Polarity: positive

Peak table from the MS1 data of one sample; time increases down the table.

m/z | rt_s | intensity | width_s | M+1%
169.974 | 547 | 1.3e1 | 6 | -
486.091 | 548 | 2.8e1 | 5 | -
186.954 | 548 | 4.2e1 | 4 | -
281.098 | 548 | 3.2e1 | 5 | -
153.979 | 548 | 8.1e0 | 4 | -
369.166 | 549 | 2.8e1 | 3 | -
487.106 | 549 | 2.6e1 | 5 | -
791.382 | 549 | 2.0e1 | 6 | -
115.964 | 549 | 2.4e1 | 30 | -
366.045 | 549 | 2.0e1 | 4 | -
122.073 | 549 | 1.0e1 | 3 | -
185.991 | 549 | 8.1e0 | 8 | -
795.345 | 550 | 1.9e1 | 5 | -
147.067 | 550 | 1.7e1 | 4 | -
114.966 | 551 | 9.1e0 | 4 | -
130.968 | 552 | 5.2e1 | 70 | -
157.999 | 552 | 1.7e1 | 4 | -
186.958 | 553 | 5.6e1 | 26 | -
139.987 | 553 | 2.5e1 | 5 | -
143.958 | 553 | 1.8e1 | 4 | -
112.960 | 553 | 1.2e1 | 9 | -
154.988 | 554 | 2.4e1 | 6 | -
241.885 | 554 | 1.9e1 | 4 | -
153.983 | 554 | 9.1e0 | 4 | -
110.018 | 554 | 3.1e1 | 7 | -
130.008 | 555 | 1.6e1 | 12 | -
112.519 | 555 | 8.1e0 | 5 | -
111.983 | 555 | 2.1e1 | 7 | -
169.976 | 555 | 1.6e1 | 5 | -
102.090 | 556 | 8.3e0 | 5 | -
243.881 | 556 | 8.1e0 | 3 | -
165.985 | 556 | 7.2e0 | 5 | -
113.017 | 557 | 1.4e1 | 8 | -
102.015 | 558 | 1.4e1 | 10 | -
114.966 | 559 | 1.1e1 | 3 | -
161.094 | 559 | 8.1e0 | 5 | -
139.990 | 561 | 1.9e1 | 4 | -
100.009 | 561 | 8.1e0 | 3 | -
154.987 | 563 | 1.7e1 | 7 | -
143.963 | 563 | 2.0e1 | 6 | -
165.984 | 563 | 8.1e0 | 5 | -
114.968 | 564 | 8.1e0 | 4 | -
113.015 | 565 | 1.0e1 | 10 | -
236.934 | 565 | 8.1e0 | 7 | -
288.296 | 565 | 7.1e0 | 4 | -
158.003 | 567 | 2.7e1 | 19 | -
117.958 | 567 | 9.1e0 | 3 | -
159.966 | 568 | 1.5e1 | 4 | -
102.011 | 568 | 1.4e1 | 11 | -
143.957 | 568 | 2.0e1 | 5 | -
184.985 | 569 | 1.6e1 | 5 | -
176.969 | 570 | 1.1e1 | 7 | -
130.010 | 570 | 1.2e1 | 6 | -
112.515 | 571 | 1.1e1 | 5 | -
114.974 | 571 | 1.5e1 | 3 | -
141.962 | 572 | 4.9e1 | 9 | -
182.977 | 572 | 1.7e1 | 3 | -
171.996 | 572 | 1.4e1 | 9 | -
159.970 | 573 | 1.1e1 | 3 | -
128.952 | 573 | 4.7e1 | 66 | -
112.519 | 573 | 7.3e0 | 6 | -
113.011 | 574 | 8.1e0 | 4 | -
163.985 | 574 | 7.1e0 | 3 | -
154.996 | 574 | 3.0e1 | 7 | -
111.521 | 574 | 2.0e1 | 14 | -
184.989 | 575 | 1.7e1 | 4 | -
111.518 | 575 | 1.4e1 | 9 | -
143.958 | 576 | 1.6e1 | 5 | -
241.889 | 576 | 1.5e1 | 6 | -
201.009 | 576 | 1.2e1 | 6 | -
102.008 | 576 | 9.1e0 | 3 | -
111.982 | 576 | 2.1e1 | 4 | -
112.964 | 576 | 1.8e1 | 4 | -
186.959 | 577 | 5.5e1 | 13 | -
139.989 | 577 | 2.9e1 | 8 | -
154.991 | 578 | 2.0e1 | 5 | -
130.006 | 578 | 1.5e1 | 4 | -
159.969 | 579 | 1.8e1 | 6 | -
126.957 | 579 | 8.1e0 | 4 | -
112.516 | 580 | 1.1e1 | 8 | -
165.988 | 581 | 8.9e0 | 5 | -
117.934 | 581 | 8.1e0 | 8 | -
111.984 | 582 | 2.1e1 | 6 | -
182.978 | 582 | 2.0e1 | 5 | -
169.976 | 582 | 2.0e1 | 7 | -
114.969 | 582 | 1.3e1 | 5 | -
110.018 | 582 | 3.3e1 | 36 | -
130.009 | 582 | 1.0e1 | 3 | -
141.001 | 583 | 9.4e0 | 7 | -
143.961 | 584 | 2.3e1 | 7 | -
171.998 | 584 | 1.5e1 | 7 | -
158.006 | 584 | 2.9e1 | 4 | -
101.070 | 585 | 9.1e0 | 4 | -
139.983 | 586 | 2.3e1 | 5 | -
159.964 | 586 | 1.3e1 | 5 | -
100.013 | 586 | 1.0e1 | 5 | -
111.980 | 587 | 1.5e1 | 6 | -
110.520 | 588 | 7.1e0 | 7 | -
113.965 | 589 | 5.7e1 | 31 | -
158.000 | 589 | 2.4e1 | 10 | -
130.007 | 589 | 1.9e1 | 6 | -
169.983 | 589 | 1.3e1 | 3 | -
126.958 | 590 | 8.9e0 | 4 | -
102.014 | 591 | 1.1e1 | 9 | -
153.982 | 591 | 8.9e0 | 8 | -
143.040 | 593 | 7.1e0 | 4 | -
139.989 | 593 | 2.5e1 | 5 | -
112.962 | 594 | 2.0e1 | 6 | -
114.966 | 594 | 1.0e1 | 7 | -
114.016 | 594 | 7.1e0 | 4 | -
111.519 | 594 | 1.8e1 | 4 | -
171.995 | 594 | 9.1e0 | 6 | -
163.993 | 594 | 7.1e0 | 9 | -
183.081 | 595 | 2.7e1 | 3 | -
143.042 | 596 | 8.1e0 | 7 | -
110.016 | 597 | 2.5e1 | 4 | -
145.951 | 597 | 8.4e0 | 5 | -
113.013 | 597 | 1.1e1 | 8 | -
102.088 | 598 | 7.1e0 | 3 | -
141.960 | 599 | 5.5e1 | 18 | -
158.004 | 599 | 2.7e1 | 9 | -
139.988 | 600 | 2.9e1 | 4 | -
100.015 | 601 | 1.1e1 | 7 | -
113.016 | 601 | 1.2e1 | 6 | -
140.996 | 602 | 1.4e1 | 12 | -
119.087 | 603 | 9.1e0 | 4 | -
186.954 | 603 | 4.7e1 | 6 | -
154.990 | 604 | 2.3e1 | 5 | -
110.019 | 604 | 3.8e1 | 7 | -
182.982 | 604 | 1.9e1 | 4 | -
117.953 | 604 | 1.1e1 | 4 | -
130.007 | 606 | 1.7e1 | 21 | -
102.013 | 606 | 7.1e0 | 9 | -
502.268 | 606 | 1.6e1 | 2 | -
446.249 | 607 | 5.1e1 | 6 | -
416.208 | 607 | 2.5e1 | 5 | -
461.266 | 607 | 2.4e1 | 6 | -
111.981 | 607 | 2.2e1 | 7 | -
141.957 | 608 | 4.9e1 | 4 | -
241.889 | 608 | 1.9e1 | 4 | -
100.010 | 608 | 8.4e0 | 5 | -
303.887 | 608 | 7.1e0 | 5 | -
111.520 | 609 | 2.5e1 | 27 | -
158.000 | 609 | 2.4e1 | 3 | -
124.961 | 609 | 8.1e0 | 6 | -
143.958 | 610 | 2.4e1 | 9 | -
114.972 | 610 | 1.0e1 | 2 | -
139.024 | 610 | 9.1e0 | 4 | -
110.019 | 611 | 3.0e1 | 11 | -
184.987 | 611 | 1.7e1 | 5 | -
102.010 | 611 | 9.1e0 | 6 | -
346.297 | 611 | 4.0e1 | 6 | -
139.987 | 611 | 2.7e1 | 8 | -
101.069 | 613 | 8.1e0 | 4 | -
102.091 | 613 | 8.1e0 | 3 | -
111.116 | 614 | 9.6e0 | 5 | -
191.179 | 614 | 1.6e1 | 3 | -
141.964 | 615 | 4.8e1 | 6 | -
186.961 | 615 | 4.1e1 | 11 | -
182.988 | 615 | 1.7e1 | 5 | -
112.958 | 615 | 1.1e1 | 3 | -
158.005 | 616 | 2.3e1 | 7 | -
140.992 | 617 | 1.1e1 | 12 | -
184.984 | 617 | 2.5e1 | 9 | -
309.207 | 617 | 1.3e1 | 4 | -
159.968 | 617 | 1.3e1 | 4 | -
113.019 | 617 | 1.1e1 | 3 | -
111.982 | 618 | 2.1e1 | 9 | -
112.960 | 618 | 1.0e1 | 4 | -
615.306 | 618 | 9.1e0 | 4 | -
360.308 | 618 | 5.3e1 | 2 | -
171.993 | 618 | 9.1e0 | 7 | -
346.293 | 619 | 5.3e1 | 6 | -
145.938 | 619 | 1.3e1 | 3 | -
733.290 | 619 | 2.2e1 | 2 | -
154.993 | 620 | 1.6e1 | 5 | -
729.277 | 620 | 8.1e0 | 4 | -
705.837 | 621 | 5.3e1 | 4 | -
366.144 | 621 | 5.3e1 | 6 | 46
515.315 | 621 | 4.1e1 | 4 | -
706.311 | 621 | 3.3e1 | 3 | -
704.826 | 621 | 2.9e1 | 4 | -
130.010 | 621 | 1.8e1 | 2 | -
279.232 | 621 | 1.2e1 | 4 | -
677.358 | 621 | 5.3e1 | 6 | 44
367.650 | 621 | 3.5e1 | 4 | -
571.230 | 621 | 2.8e1 | 3 | -
696.413 | 621 | 2.6e1 | 6 | -
701.335 | 622 | 5.3e1 | 5 | -
813.200 | 622 | 1.2e1 | 5 | -
569.241 | 622 | 2.4e1 | 4 | -
369.128 | 622 | 1.3e1 | 2 | -
101.073 | 623 | 1.2e1 | 4 | -
186.958 | 624 | 3.4e1 | 5 | -
186.961 | 624 | 4.1e1 | 11 | -
112.518 | 625 | 1.3e1 | 5 | -
144.980 | 625 | 1.2e1 | 2 | -
112.960 | 625 | 1.1e1 | 4 | -
381.247 | 625 | 9.1e0 | 3 | -
117.955 | 625 | 1.0e1 | 4 | -
